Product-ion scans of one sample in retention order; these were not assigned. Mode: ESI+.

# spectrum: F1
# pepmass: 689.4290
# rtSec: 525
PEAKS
160.072/1.000 | 328.143/0.821 | 672.436/0.697 | 576.271/0.645 |
628.211/0.636 | 502.116/0.609 | 608.086/0.512 | 659.379/0.486 |
658.348/0.442 | 472.926/0.424 | 587.253/0.424 | 376.012/0.388 |
89.041/0.380 | 168.051/0.380

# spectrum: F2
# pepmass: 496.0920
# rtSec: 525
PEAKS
184.136/1.000 | 185.141/0.232 | 465.252/0.143 | 366.144/0.140 |
166.126/0.137 | 233.082/0.125 | 207.074/0.122 | 432.267/0.107 |
398.150/0.106 | 466.254/0.104 | 133.092/0.101 | 279.084/0.101 |
460.329/0.101 | 262.970/0.094

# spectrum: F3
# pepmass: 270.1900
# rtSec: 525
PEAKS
199.135/1.000 | 212.144/0.491 | 198.134/0.489 | 252.173/0.434 |
199.144/0.428 | 226.166/0.414 | 213.158/0.344 | 185.124/0.310 |
253.181/0.288 | 227.172/0.234 | 213.144/0.210 | 184.112/0.170 |
241.193/0.168 | 227.161/0.158

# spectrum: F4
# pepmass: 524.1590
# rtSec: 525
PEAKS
431.126/1.000 | 432.132/0.374 | 462.141/0.306 | 283.084/0.199 |
462.163/0.107 | 463.150/0.093 | 185.050/0.079 | 403.131/0.072 |
299.093/0.049 | 287.138/0.048 | 300.089/0.042

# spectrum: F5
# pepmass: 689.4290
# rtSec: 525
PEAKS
568.296/1.000 | 628.230/0.815 | 563.186/0.804 | 343.119/0.707 |
271.211/0.641 | 145.054/0.620 | 419.081/0.620 | 658.309/0.609 |
659.273/0.565 | 428.280/0.554 | 295.118/0.544 | 303.137/0.533 |
660.280/0.511 | 531.164/0.505

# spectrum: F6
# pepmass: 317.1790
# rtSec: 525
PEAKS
256.097/1.000 | 257.109/0.806 | 300.270/0.663 | 188.114/0.633 |
189.117/0.592 | 214.126/0.582 | 150.129/0.510 | 121.099/0.490 |
270.114/0.439 | 146.060/0.429 | 222.145/0.378 | 302.191/0.364 |
90.902/0.357 | 218.186/0.357

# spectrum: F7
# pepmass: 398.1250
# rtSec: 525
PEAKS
281.098/1.000 | 370.133/0.812 | 371.154/0.805 | 282.101/0.739 |
382.157/0.614 | 371.132/0.364 | 382.133/0.341 | 383.134/0.293 |
336.252/0.287 | 255.089/0.252 | 357.144/0.238 | 381.140/0.229 |
382.117/0.227 | 370.151/0.217

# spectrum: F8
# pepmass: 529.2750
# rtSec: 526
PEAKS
105.072/1.000 | 121.071/0.914 | 529.280/0.812 | 370.667/0.673 |
511.209/0.596 | 419.123/0.567 | 253.208/0.558 | 375.233/0.529 |
111.119/0.423 | 498.213/0.404 | 119.092/0.394 | 160.076/0.394 |
131.052/0.365 | 356.194/0.365

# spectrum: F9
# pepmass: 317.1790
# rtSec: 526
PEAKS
189.113/1.000 | 282.319/0.603 | 211.021/0.342 | 188.121/0.331 |
284.135/0.305 | 119.079/0.295 | 163.116/0.295 | 277.251/0.268 |
172.097/0.258 | 185.122/0.226 | 257.106/0.226 | 188.104/0.225 |
188.113/0.218 | 285.059/0.216

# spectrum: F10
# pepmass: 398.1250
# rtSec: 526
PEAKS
281.096/1.000 | 371.141/0.730 | 382.139/0.468 | 370.139/0.451 |
383.134/0.446 | 372.160/0.397 | 396.163/0.370 | 380.406/0.367 |
382.124/0.348 | 269.259/0.343 | 317.201/0.309 | 324.159/0.299 |
296.123/0.289 | 282.103/0.248

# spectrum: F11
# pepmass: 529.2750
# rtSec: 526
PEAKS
105.068/1.000 | 343.123/0.533 | 364.137/0.525 | 125.096/0.505 |
494.334/0.456 | 251.192/0.447 | 359.158/0.427 | 457.161/0.427 |
299.077/0.417 | 133.084/0.414 | 423.217/0.408 | 499.183/0.398 |
377.176/0.379 | 512.424/0.379

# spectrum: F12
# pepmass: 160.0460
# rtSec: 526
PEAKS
117.057/1.000 | 117.065/0.598 | 89.041/0.511 | 129.057/0.463 |
145.056/0.460 | 128.055/0.256 | 102.048/0.216 | 115.057/0.137 |
101.044/0.114 | 90.043/0.113 | 128.048/0.106 | 145.063/0.103 |
90.048/0.096 | 79.059/0.088

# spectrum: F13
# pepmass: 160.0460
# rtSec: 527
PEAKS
117.058/1.000 | 129.057/0.265 | 129.064/0.203 | 102.044/0.193 |
128.049/0.158 | 145.057/0.125 | 145.050/0.122 | 90.050/0.119 |
129.052/0.111 | 118.067/0.108 | 128.058/0.104 | 89.040/0.097 |
116.047/0.088 | 130.063/0.081

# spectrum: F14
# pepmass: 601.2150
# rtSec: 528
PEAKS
410.141/1.000 | 271.082/0.386 | 539.189/0.364 | 570.227/0.241 |
540.195/0.183 | 571.226/0.174 | 409.127/0.156 | 540.215/0.098 |
411.150/0.077 | 571.207/0.077 | 154.026/0.072 | 540.300/0.071 |
184.082/0.061 | 207.077/0.061

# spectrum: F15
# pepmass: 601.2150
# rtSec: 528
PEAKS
410.136/1.000 | 539.199/0.740 | 271.085/0.583 | 570.216/0.448 |
540.203/0.318 | 539.184/0.300 | 409.124/0.259 | 411.151/0.205 |
571.220/0.183 | 411.135/0.158 | 525.176/0.129 | 385.146/0.108 |
541.218/0.101 | 555.193/0.091

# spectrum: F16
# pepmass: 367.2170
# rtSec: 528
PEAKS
327.193/1.000 | 135.081/0.858 | 199.127/0.690 | 198.103/0.655 |
207.060/0.494 | 241.133/0.460 | 151.043/0.448 | 241.110/0.437 |
301.015/0.425 | 193.089/0.379 | 238.248/0.345 | 110.985/0.333 |
168.184/0.333 | 198.129/0.333

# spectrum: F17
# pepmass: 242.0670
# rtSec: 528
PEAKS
227.082/1.000 | 185.125/0.321 | 171.112/0.284 | 198.136/0.201 |
199.137/0.198 | 157.087/0.190 | 216.086/0.184 | 171.103/0.180 |
228.076/0.146 | 184.113/0.131 | 161.046/0.120 | 215.074/0.120 |
172.114/0.118 | 170.093/0.114

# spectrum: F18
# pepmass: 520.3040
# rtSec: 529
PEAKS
184.070/1.000 | 184.083/0.949 | 479.261/0.458 | 279.112/0.457 |
186.155/0.378 | 281.121/0.357 | 401.196/0.331 | 135.083/0.326 |
130.068/0.294 | 278.195/0.268 | 280.126/0.257 | 86.101/0.252 |
281.149/0.252 | 289.090/0.252

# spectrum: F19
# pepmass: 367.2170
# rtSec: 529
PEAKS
327.204/1.000 | 135.082/0.805 | 321.163/0.674 | 140.118/0.629 |
241.120/0.548 | 192.144/0.530 | 116.066/0.512 | 233.071/0.440 |
327.189/0.419 | 275.234/0.404 | 266.191/0.341 | 109.065/0.332 |
160.991/0.323 | 321.142/0.323

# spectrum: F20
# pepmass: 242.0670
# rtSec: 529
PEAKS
227.079/1.000 | 216.082/0.609 | 185.125/0.521 | 228.094/0.377 |
216.093/0.337 | 171.104/0.332 | 227.091/0.280 | 213.169/0.266 |
170.095/0.188 | 227.136/0.163 | 201.062/0.161 | 182.107/0.153 |
213.062/0.149 | 131.051/0.131

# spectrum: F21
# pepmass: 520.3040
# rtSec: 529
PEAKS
160.074/1.000 | 389.746/0.687 | 257.105/0.625 | 184.077/0.594 |
502.342/0.565 | 401.195/0.542 | 130.059/0.519 | 400.206/0.515 |
400.188/0.508 | 285.103/0.496 | 372.113/0.458 | 382.196/0.458 |
392.207/0.443 | 361.192/0.420

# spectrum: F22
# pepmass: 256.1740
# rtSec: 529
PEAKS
185.120/1.000 | 198.131/0.148 | 213.152/0.135 | 184.112/0.108 |
186.125/0.104 | 238.165/0.085 | 256.172/0.074 | 241.183/0.069 |
199.136/0.063 | 200.115/0.063 | 170.094/0.053 | 95.090/0.046 |
170.104/0.045 | 171.101/0.045

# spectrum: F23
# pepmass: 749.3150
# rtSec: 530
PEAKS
160.077/1.000 | 589.238/0.199 | 429.172/0.192 | 145.058/0.108 |
589.213/0.102 | 161.082/0.084 | 590.238/0.079 | 558.211/0.069 |
283.120/0.051 | 305.136/0.049 | 430.185/0.047 | 117.057/0.041

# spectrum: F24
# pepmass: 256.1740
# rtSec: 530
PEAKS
185.121/1.000 | 213.151/0.116 | 184.111/0.089 | 171.105/0.064 |
198.127/0.062 | 241.184/0.061 | 186.122/0.055 | 198.135/0.055 |
238.158/0.049 | 212.143/0.043

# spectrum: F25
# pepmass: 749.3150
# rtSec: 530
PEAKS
160.077/1.000 | 589.221/0.576 | 588.220/0.239 | 590.226/0.223 |
558.206/0.177 | 749.307/0.170 | 557.200/0.082 | 719.285/0.081 |
527.178/0.080 | 430.177/0.063 | 429.179/0.062 | 429.165/0.057 |
145.053/0.051 | 589.252/0.050

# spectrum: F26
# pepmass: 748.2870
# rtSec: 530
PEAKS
588.219/1.000 | 589.222/0.328 | 557.200/0.258 | 748.297/0.128 |
526.182/0.110 | 558.206/0.078

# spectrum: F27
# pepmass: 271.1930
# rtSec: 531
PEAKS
214.170/1.000 | 198.125/0.649 | 213.147/0.635 | 184.117/0.523 |
243.106/0.510 | 199.137/0.476 | 200.139/0.448 | 155.091/0.424 |
188.140/0.397 | 242.188/0.394 | 242.198/0.393 | 199.128/0.392 |
110.046/0.358 | 90.058/0.325

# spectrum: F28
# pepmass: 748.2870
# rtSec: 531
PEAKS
588.220/1.000 | 557.205/0.282 | 589.223/0.233 | 526.185/0.149 |
558.206/0.106 | 527.183/0.068 | 558.235/0.049

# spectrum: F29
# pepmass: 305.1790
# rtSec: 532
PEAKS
243.093/1.000 | 243.106/0.379 | 143.083/0.249 | 259.085/0.185 |
181.104/0.180 | 231.093/0.147 | 244.096/0.146 | 216.087/0.135 |
167.110/0.128 | 247.172/0.128 | 275.119/0.125 | 219.089/0.119 |
287.252/0.117 | 260.094/0.108

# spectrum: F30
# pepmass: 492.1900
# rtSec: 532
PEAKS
331.133/1.000 | 217.099/0.398 | 257.109/0.363 | 287.123/0.247 |
324.985/0.130 | 287.114/0.128 | 327.126/0.127 | 330.125/0.120 |
299.120/0.110 | 258.116/0.096 | 275.126/0.091 | 167.148/0.089 |
244.101/0.089 | 475.241/0.084

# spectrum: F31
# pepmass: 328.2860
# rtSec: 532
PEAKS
100.077/1.000 | 310.311/0.115

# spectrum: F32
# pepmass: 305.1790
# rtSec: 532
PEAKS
243.093/1.000 | 244.104/0.134 | 259.098/0.126 | 123.078/0.124 |
143.085/0.116 | 123.098/0.089 | 204.087/0.087 | 247.173/0.084 |
205.074/0.082 | 149.131/0.081 | 288.103/0.079 | 216.082/0.078 |
129.070/0.076 | 229.093/0.076

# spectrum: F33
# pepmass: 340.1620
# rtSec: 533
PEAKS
112.076/1.000 | 135.078/0.789 | 135.087/0.432 | 112.083/0.320 |
107.043/0.164 | 69.070/0.160 | 323.175/0.107 | 107.056/0.105 |
119.084/0.092 | 223.159/0.092 | 284.230/0.090 | 202.155/0.081 |
305.165/0.076 | 151.160/0.066

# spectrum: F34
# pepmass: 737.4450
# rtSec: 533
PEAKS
160.075/1.000 | 561.230/0.434 | 339.108/0.419 | 659.717/0.397 |
447.296/0.390 | 495.356/0.382 | 499.221/0.345 | 565.658/0.345 |
473.171/0.338 | 130.063/0.309 | 538.129/0.309 | 502.243/0.301 |
548.321/0.301 | 252.114/0.294

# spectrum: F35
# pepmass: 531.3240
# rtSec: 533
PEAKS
501.285/1.000 | 221.111/0.720 | 160.083/0.627 | 499.183/0.508 |
265.123/0.500 | 357.117/0.483 | 406.719/0.458 | 229.103/0.441 |
371.081/0.432 | 331.206/0.424 | 220.144/0.415 | 339.063/0.390 |
459.237/0.390 | 385.151/0.381

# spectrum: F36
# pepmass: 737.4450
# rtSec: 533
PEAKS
537.791/1.000 | 160.080/0.760 | 302.229/0.660 | 323.266/0.573 |
576.228/0.563 | 680.769/0.544 | 716.425/0.437 | 728.379/0.437 |
207.111/0.427 | 579.255/0.427 | 574.344/0.408 | 708.269/0.408 |
577.333/0.398 | 668.577/0.398

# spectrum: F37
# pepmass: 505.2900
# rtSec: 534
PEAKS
335.223/1.000 | 291.170/0.990 | 314.054/0.820 | 444.145/0.683 |
123.127/0.680 | 351.175/0.670 | 447.145/0.670 | 144.079/0.660 |
444.127/0.657 | 269.153/0.620 | 130.072/0.600 | 314.103/0.600 |
154.032/0.540 | 301.103/0.530

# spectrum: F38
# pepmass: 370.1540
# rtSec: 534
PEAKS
322.186/1.000 | 322.200/0.886 | 139.053/0.351 | 117.064/0.316 |
135.084/0.302 | 329.215/0.283 | 137.096/0.250 | 353.169/0.245 |
220.118/0.236 | 218.130/0.222 | 105.067/0.198 | 156.176/0.198 |
313.165/0.189 | 183.117/0.179

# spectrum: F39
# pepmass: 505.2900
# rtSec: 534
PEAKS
351.187/1.000 | 292.149/0.837 | 249.119/0.781 | 318.218/0.707 |
323.180/0.688 | 319.155/0.651 | 416.144/0.577 | 447.181/0.549 |
291.162/0.539 | 333.173/0.539 | 198.015/0.530 | 257.105/0.507 |
170.025/0.487 | 185.052/0.465

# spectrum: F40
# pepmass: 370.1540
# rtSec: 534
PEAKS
322.178/1.000 | 322.191/0.890 | 352.179/0.694 | 85.045/0.577 |
330.214/0.555 | 120.088/0.545 | 352.195/0.534 | 304.196/0.523 |
175.019/0.512 | 198.138/0.470 | 191.118/0.459 | 329.187/0.459 |
217.164/0.449 | 221.122/0.438

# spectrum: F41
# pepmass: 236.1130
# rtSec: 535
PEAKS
221.119/1.000 | 221.129/0.310 | 208.113/0.269 | 222.125/0.139 |
207.106/0.122 | 206.097/0.075 | 220.117/0.066 | 194.097/0.061 |
209.118/0.045

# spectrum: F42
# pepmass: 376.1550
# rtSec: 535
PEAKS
335.161/1.000 | 295.236/0.973 | 335.193/0.862 | 287.110/0.717 |
203.191/0.700 | 334.112/0.700 | 336.155/0.700 | 358.163/0.683 |
205.131/0.665 | 215.875/0.665 | 110.106/0.614 | 173.142/0.614 |
303.209/0.580 | 193.114/0.563

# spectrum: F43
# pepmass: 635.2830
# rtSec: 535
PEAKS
475.225/1.000 | 444.203/0.622 | 200.110/0.549 | 635.289/0.411 |
476.230/0.239 | 604.277/0.238 | 444.224/0.205 | 445.225/0.199 |
573.272/0.197 | 445.210/0.186 | 160.077/0.166 | 315.151/0.143 |
605.286/0.139 | 327.151/0.137

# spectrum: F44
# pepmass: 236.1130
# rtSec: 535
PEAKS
221.120/1.000 | 208.112/0.223 | 206.098/0.158 | 207.104/0.116 |
222.124/0.092 | 220.116/0.048

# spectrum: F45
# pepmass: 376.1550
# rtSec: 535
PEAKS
349.184/1.000 | 185.078/0.609 | 331.132/0.575 | 206.106/0.540 |
287.164/0.506 | 256.098/0.494 | 282.116/0.483 | 151.067/0.437 |
193.117/0.425 | 219.098/0.391 | 225.134/0.391 | 234.085/0.391 |
252.965/0.391 | 122.018/0.379

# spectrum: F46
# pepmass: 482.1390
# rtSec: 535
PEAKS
160.082/1.000 | 151.120/0.945 | 227.181/0.909 | 362.175/0.891 |
452.202/0.854 | 135.118/0.836 | 372.155/0.836 | 117.088/0.818 |
404.316/0.800 | 137.096/0.745 | 474.146/0.745 | 272.096/0.727 |
130.067/0.725 | 332.684/0.709

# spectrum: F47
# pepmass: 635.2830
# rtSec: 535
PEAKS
475.225/1.000 | 444.206/0.582 | 476.227/0.556 | 445.209/0.269 |
200.110/0.167 | 315.154/0.161 | 605.288/0.116 | 604.283/0.112 |
160.077/0.095 | 635.279/0.089 | 604.304/0.082 | 200.100/0.073 |
445.227/0.065 | 141.095/0.047

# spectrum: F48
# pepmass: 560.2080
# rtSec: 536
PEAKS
281.108/1.000 | 468.178/0.909 | 467.167/0.361 | 499.189/0.261 |
498.207/0.240 | 210.067/0.229 | 560.212/0.214 | 333.192/0.192 |
381.145/0.170 | 403.140/0.170 | 209.075/0.164 | 395.945/0.164 |
522.787/0.150 | 145.056/0.144

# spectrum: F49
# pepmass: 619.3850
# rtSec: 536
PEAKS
619.376/1.000 | 321.233/0.155 | 386.156/0.150 | 406.752/0.145 |
341.651/0.140 | 477.184/0.140 | 579.256/0.140 | 409.224/0.117 |
611.804/0.115 | 604.262/0.112 | 370.150/0.105 | 380.198/0.102 |
429.186/0.102 | 171.102/0.100

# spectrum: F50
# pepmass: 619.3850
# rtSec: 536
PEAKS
485.238/1.000 | 398.156/0.954 | 503.559/0.923 | 160.076/0.891 |
465.657/0.815 | 429.172/0.785 | 570.389/0.785 | 590.265/0.723 |
514.207/0.677 | 558.185/0.661 | 594.372/0.661 | 480.239/0.631 |
589.244/0.615 | 318.187/0.600

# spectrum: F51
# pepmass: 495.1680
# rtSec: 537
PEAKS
433.155/1.000 | 133.026/0.361 | 434.156/0.188 | 190.059/0.142 |
160.075/0.106 | 161.139/0.087 | 311.103/0.087 | 336.193/0.073 |
466.216/0.067 | 297.101/0.063 | 267.103/0.060 | 318.116/0.060 |
147.044/0.059 | 225.202/0.056

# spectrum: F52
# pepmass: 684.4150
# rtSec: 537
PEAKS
496.325/1.000 | 252.200/0.795 | 252.189/0.647 | 684.409/0.569 |
666.420/0.337 | 415.229/0.321 | 497.328/0.280 | 496.349/0.265 |
152.107/0.262 | 171.102/0.247 | 170.119/0.208 | 545.233/0.200 |
270.206/0.193 | 160.074/0.188

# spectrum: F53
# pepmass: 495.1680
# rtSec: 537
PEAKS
433.156/1.000 | 147.069/0.243 | 434.164/0.234 | 379.178/0.228 |
455.241/0.141 | 420.183/0.138 | 440.194/0.109 | 147.039/0.107 |
240.176/0.107 | 133.024/0.105 | 147.118/0.096 | 278.152/0.094 |
146.072/0.091 | 323.668/0.085

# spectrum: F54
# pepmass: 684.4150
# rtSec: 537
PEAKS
496.327/1.000 | 252.195/0.978 | 152.108/0.611 | 684.405/0.537 |
415.234/0.460 | 667.427/0.448 | 497.330/0.374 | 396.240/0.257 |
252.213/0.256 | 227.125/0.251 | 270.203/0.226 | 171.134/0.211 |
656.356/0.203 | 124.118/0.191

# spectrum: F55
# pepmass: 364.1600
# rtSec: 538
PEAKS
107.050/1.000 | 120.058/0.873 | 120.052/0.247 | 147.078/0.166 |
221.117/0.136 | 334.179/0.136 | 121.103/0.131 | 247.100/0.128 |
277.146/0.115 | 236.114/0.112 | 347.239/0.112 | 196.068/0.090 |
203.185/0.090 | 85.071/0.087

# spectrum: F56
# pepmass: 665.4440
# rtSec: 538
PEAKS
353.235/1.000 | 354.233/0.511 | 335.230/0.502 | 643.840/0.363 |
596.683/0.354 | 144.050/0.309 | 647.272/0.305 | 286.147/0.296 |
152.111/0.265 | 597.315/0.265 | 604.199/0.247 | 631.736/0.238 |
160.079/0.199 | 450.164/0.188

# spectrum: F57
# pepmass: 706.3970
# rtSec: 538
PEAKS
706.404/1.000 | 564.302/0.184 | 628.319/0.184 | 616.223/0.155 |
512.731/0.131 | 666.296/0.097 | 257.108/0.095 | 160.074/0.093 |
689.206/0.089 | 373.239/0.086 | 514.211/0.086 | 437.206/0.080 |
252.198/0.075 | 368.135/0.075

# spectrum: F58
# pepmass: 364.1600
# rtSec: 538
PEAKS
120.055/1.000 | 107.052/0.496 | 217.123/0.193 | 107.044/0.154 |
161.093/0.122 | 203.176/0.107 | 237.114/0.107 | 293.116/0.105 |
176.143/0.098 | 220.110/0.092 | 240.855/0.090 | 304.209/0.090 |
265.107/0.088 | 121.067/0.086

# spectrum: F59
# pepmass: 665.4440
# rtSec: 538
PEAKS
353.230/1.000 | 335.224/0.592 | 300.345/0.529 | 473.145/0.334 |
636.203/0.322 | 588.952/0.293 | 350.243/0.287 | 643.819/0.270 |
566.400/0.259 | 102.049/0.247 | 592.320/0.241 | 405.198/0.236 |
484.253/0.236 | 264.097/0.213

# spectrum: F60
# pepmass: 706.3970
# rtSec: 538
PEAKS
402.200/1.000 | 160.076/0.941 | 632.795/0.905 | 215.090/0.690 |
423.220/0.595 | 689.289/0.595 | 495.207/0.583 | 646.225/0.583 |
387.184/0.548 | 553.291/0.548 | 584.959/0.548 | 676.312/0.548 |
546.256/0.536 | 341.144/0.464

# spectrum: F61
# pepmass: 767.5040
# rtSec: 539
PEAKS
767.512/1.000 | 160.078/0.031 | 160.071/0.030 | 705.359/0.029 |
429.270/0.027 | 716.457/0.026 | 257.110/0.026 | 434.196/0.025 |
706.353/0.025 | 561.150/0.025 | 736.264/0.025 | 632.710/0.022 |
306.083/0.018 | 449.137/0.018

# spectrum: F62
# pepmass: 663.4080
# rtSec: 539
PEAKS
580.609/1.000 | 632.317/0.552 | 473.049/0.414 | 460.281/0.380 |
646.407/0.380 | 601.226/0.345 | 632.144/0.345 | 274.150/0.324 |
461.186/0.324 | 160.078/0.278 | 359.172/0.269 | 503.282/0.255 |
210.114/0.248 | 504.848/0.248

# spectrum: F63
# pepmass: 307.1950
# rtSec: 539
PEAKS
237.117/1.000 | 261.236/0.646 | 276.080/0.646 | 176.080/0.630 |
237.148/0.615 | 118.048/0.554 | 198.136/0.538 | 123.116/0.523 |
130.064/0.508 | 208.143/0.508 | 187.073/0.462 | 233.164/0.462 |
252.182/0.462 | 265.271/0.462

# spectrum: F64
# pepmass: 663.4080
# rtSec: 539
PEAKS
663.407/1.000 | 635.332/0.194 | 261.114/0.191 | 356.232/0.167 |
575.283/0.164 | 309.144/0.144 | 472.114/0.144 | 536.221/0.135 |
632.371/0.135 | 582.370/0.123 | 351.178/0.120 | 587.351/0.114 |
402.185/0.111 | 130.072/0.109

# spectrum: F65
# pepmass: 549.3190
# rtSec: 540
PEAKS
295.086/1.000 | 549.312/0.614 | 353.231/0.524 | 488.164/0.422 |
112.084/0.316 | 518.213/0.310 | 478.210/0.300 | 315.084/0.294 |
304.166/0.262 | 353.086/0.251 | 355.143/0.251 | 428.223/0.251 |
212.067/0.246 | 251.180/0.219

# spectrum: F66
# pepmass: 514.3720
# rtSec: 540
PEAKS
89.061/1.000 | 133.086/0.932 | 368.141/0.297 | 484.177/0.211 |
89.069/0.189 | 351.129/0.182 | 484.192/0.155 | 483.195/0.153 |
369.147/0.142 | 441.182/0.140 | 483.173/0.140 | 478.784/0.138 |
177.112/0.129 | 85.103/0.122

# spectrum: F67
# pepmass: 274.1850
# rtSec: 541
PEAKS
243.091/1.000 | 231.096/0.456 | 232.103/0.296 | 105.067/0.263 |
259.143/0.209 | 133.068/0.203 | 105.080/0.180 | 107.040/0.170 |
244.095/0.163 | 119.088/0.150 | 67.060/0.146 | 216.076/0.140 |
259.090/0.136 | 230.100/0.133

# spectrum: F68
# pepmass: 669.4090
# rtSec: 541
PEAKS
639.262/1.000 | 161.084/0.637 | 644.636/0.435 | 501.308/0.427 |
389.193/0.395 | 450.120/0.395 | 650.882/0.395 | 559.743/0.387 |
509.242/0.379 | 368.091/0.371 | 107.052/0.363 | 290.163/0.339 |
321.260/0.331 | 479.211/0.331

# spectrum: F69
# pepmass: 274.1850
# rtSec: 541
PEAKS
243.095/1.000 | 259.090/0.574 | 231.090/0.456 | 231.106/0.348 |
259.081/0.322 | 91.060/0.303 | 133.113/0.259 | 216.091/0.200 |
272.129/0.177 | 241.186/0.174 | 165.092/0.167 | 247.124/0.153 |
162.059/0.150 | 218.064/0.150

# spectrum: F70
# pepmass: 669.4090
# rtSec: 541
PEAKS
669.415/1.000 | 319.150/0.122 | 161.078/0.090 | 652.444/0.090 |
527.264/0.077 | 160.077/0.070 | 515.232/0.068 | 611.279/0.066 |
189.128/0.064 | 292.102/0.061 | 547.547/0.058 | 629.394/0.053 |
652.333/0.052 | 652.229/0.050

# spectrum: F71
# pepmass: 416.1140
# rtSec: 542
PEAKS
384.114/1.000 | 385.122/0.318 | 357.132/0.149 | 358.129/0.082 |
279.180/0.064 | 278.179/0.056 | 388.153/0.041

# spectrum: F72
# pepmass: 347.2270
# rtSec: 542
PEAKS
128.050/1.000 | 250.110/0.953 | 145.054/0.951 | 244.097/0.902 |
161.082/0.879 | 160.072/0.766 | 287.127/0.709 | 234.919/0.640 |
319.124/0.640 | 276.129/0.616 | 131.071/0.615 | 132.997/0.605 |
315.148/0.593 | 169.081/0.582

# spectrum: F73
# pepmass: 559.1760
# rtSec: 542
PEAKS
497.159/1.000 | 467.149/0.390 | 249.066/0.356 | 319.114/0.353 |
426.125/0.317 | 411.134/0.287 | 291.091/0.279 | 412.141/0.274 |
498.165/0.207 | 467.136/0.203 | 466.149/0.190 | 439.146/0.181 |
133.087/0.172 | 269.069/0.169

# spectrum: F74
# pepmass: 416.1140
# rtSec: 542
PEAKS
384.117/1.000 | 385.116/0.545 | 357.142/0.274 | 269.120/0.176 |
357.125/0.144 | 385.136/0.139 | 236.143/0.120 | 279.190/0.095 |
388.166/0.094 | 349.133/0.078 | 386.130/0.075 | 335.198/0.073 |
272.143/0.070 | 119.085/0.057

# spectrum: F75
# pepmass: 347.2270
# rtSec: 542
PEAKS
347.224/1.000 | 169.073/0.825 | 160.078/0.728 | 161.081/0.637 |
117.077/0.494 | 169.080/0.484 | 220.883/0.424 | 265.145/0.424 |
166.094/0.417 | 168.066/0.410 | 132.080/0.396 | 245.106/0.389 |
229.057/0.339 | 265.822/0.318

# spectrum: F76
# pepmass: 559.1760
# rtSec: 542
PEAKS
497.163/1.000 | 466.141/0.513 | 298.079/0.501 | 438.143/0.500 |
411.127/0.447 | 497.178/0.400 | 426.131/0.397 | 467.180/0.359 |
329.100/0.329 | 133.083/0.300 | 458.157/0.298 | 338.272/0.278 |
133.089/0.268 | 439.135/0.262

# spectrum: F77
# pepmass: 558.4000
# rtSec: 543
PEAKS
133.088/1.000 | 177.112/0.346 | 89.062/0.289 | 497.160/0.245 |
466.148/0.230 | 438.168/0.170 | 160.077/0.159 | 298.073/0.141 |
171.176/0.140 | 259.231/0.133 | 243.140/0.122 | 478.141/0.113 |
541.401/0.113 | 98.071/0.102

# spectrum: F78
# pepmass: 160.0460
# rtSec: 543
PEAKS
117.058/1.000 | 102.046/0.275 | 89.039/0.252 | 129.066/0.173 |
128.049/0.164 | 118.059/0.156 | 101.040/0.127 | 102.054/0.101 |
89.045/0.096 | 90.047/0.093 | 129.059/0.092 | 145.049/0.076 |
116.050/0.074 | 119.093/0.073

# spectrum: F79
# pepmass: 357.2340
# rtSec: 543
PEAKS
147.089/1.000 | 331.145/0.754 | 241.131/0.738 | 221.222/0.692 |
146.062/0.600 | 272.111/0.600 | 311.126/0.569 | 191.147/0.554 |
244.208/0.523 | 235.155/0.508 | 276.099/0.477 | 275.135/0.462 |
275.147/0.462 | 121.101/0.446

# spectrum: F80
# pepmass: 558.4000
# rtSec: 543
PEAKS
133.086/1.000 | 89.062/0.941 | 177.110/0.435 | 215.205/0.321 |
160.079/0.301 | 359.085/0.301 | 89.056/0.300 | 541.396/0.254 |
413.214/0.228 | 404.225/0.218 | 71.087/0.215 | 353.106/0.181 |
171.172/0.179 | 287.083/0.179

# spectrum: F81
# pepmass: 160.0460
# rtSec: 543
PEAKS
117.059/1.000 | 90.048/0.460 | 145.050/0.302 | 129.058/0.208 |
102.049/0.204 | 102.042/0.201 | 89.038/0.164 | 116.049/0.138 |
145.059/0.131 | 128.059/0.113 | 128.052/0.110 | 101.040/0.106 |
131.068/0.081 | 103.053/0.078

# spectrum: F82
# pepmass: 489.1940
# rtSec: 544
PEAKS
241.124/1.000 | 132.046/0.201 | 135.080/0.166 | 242.126/0.150 |
461.222/0.126 | 358.188/0.090 | 130.066/0.087 | 462.222/0.083 |
132.041/0.081 | 248.103/0.076 | 359.167/0.073 | 327.142/0.065 |
233.106/0.064 | 332.137/0.059

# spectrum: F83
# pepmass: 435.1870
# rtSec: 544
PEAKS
321.140/1.000 | 321.152/0.913 | 221.054/0.248 | 146.993/0.204 |
322.146/0.138 | 203.043/0.125 | 375.256/0.123 | 377.233/0.123 |
370.149/0.110 | 97.106/0.101 | 146.978/0.090 | 390.195/0.090 |
115.078/0.086 | 417.304/0.086

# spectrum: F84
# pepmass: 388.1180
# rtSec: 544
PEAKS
256.100/1.000 | 360.149/0.731 | 360.165/0.632 | 259.089/0.556 |
271.096/0.430 | 271.083/0.350 | 386.144/0.316 | 305.902/0.262 |
301.219/0.218 | 167.126/0.214 | 130.068/0.189 | 214.142/0.167 |
160.080/0.152 | 209.058/0.152

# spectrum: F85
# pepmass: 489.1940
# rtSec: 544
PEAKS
241.125/1.000 | 356.166/0.609 | 261.106/0.356 | 132.048/0.282 |
120.046/0.223 | 358.186/0.222 | 189.142/0.188 | 331.136/0.171 |
471.310/0.168 | 471.397/0.165 | 120.079/0.162 | 274.056/0.142 |
130.076/0.140 | 135.082/0.137

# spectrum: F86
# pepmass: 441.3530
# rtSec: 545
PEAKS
158.091/1.000 | 175.120/0.630 | 382.339/0.580 | 158.100/0.497 |
424.359/0.447 | 116.071/0.229 | 175.128/0.215 | 304.054/0.207 |
278.172/0.191 | 424.343/0.162 | 425.359/0.154 | 381.347/0.143 |
70.066/0.142 | 115.086/0.136

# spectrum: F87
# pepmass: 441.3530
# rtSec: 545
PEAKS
158.093/1.000 | 382.334/0.975 | 424.356/0.857 | 175.118/0.568 |
116.071/0.318 | 278.177/0.291 | 304.065/0.255 | 425.362/0.189 |
112.084/0.183 | 175.128/0.180 | 383.336/0.175 | 381.351/0.159 |
159.104/0.131 | 301.083/0.119

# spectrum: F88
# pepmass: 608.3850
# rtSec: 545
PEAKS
573.304/1.000 | 494.037/0.543 | 236.165/0.442 | 319.155/0.442 |
276.132/0.419 | 226.114/0.326 | 576.366/0.326 | 175.117/0.318 |
347.137/0.310 | 435.957/0.302 | 131.072/0.279 | 449.191/0.271 |
490.337/0.271 | 586.817/0.256

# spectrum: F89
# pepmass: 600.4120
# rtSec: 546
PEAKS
101.060/1.000 | 590.829/0.097 | 463.319/0.096 | 200.073/0.094 |
275.177/0.077 | 217.150/0.075 | 117.092/0.072 | 133.085/0.069 |
541.305/0.069 | 569.274/0.069 | 143.112/0.064 | 482.306/0.062 |
200.101/0.060 | 306.149/0.060

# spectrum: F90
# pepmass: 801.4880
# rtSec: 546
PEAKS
505.170/1.000 | 496.334/0.866 | 461.144/0.854 | 565.344/0.744 |
721.345/0.732 | 461.161/0.671 | 585.213/0.646 | 642.240/0.622 |
780.802/0.610 | 724.358/0.512 | 770.381/0.500 | 765.388/0.476 |
190.087/0.463 | 416.921/0.463

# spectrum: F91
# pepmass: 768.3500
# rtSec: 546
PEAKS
160.076/1.000 | 160.086/0.226 | 161.084/0.205 | 267.131/0.190 |
768.351/0.183 | 333.248/0.182 | 289.127/0.166 | 319.140/0.166 |
526.304/0.128 | 639.342/0.117 | 290.137/0.114 | 612.476/0.112 |
462.215/0.107 | 117.060/0.101

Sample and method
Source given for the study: cover crops
Preparation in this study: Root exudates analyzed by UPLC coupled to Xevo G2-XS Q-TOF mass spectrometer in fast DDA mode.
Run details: material: root exudate
Dataset: CoverCrop RootExudates LCMS/MS DDA
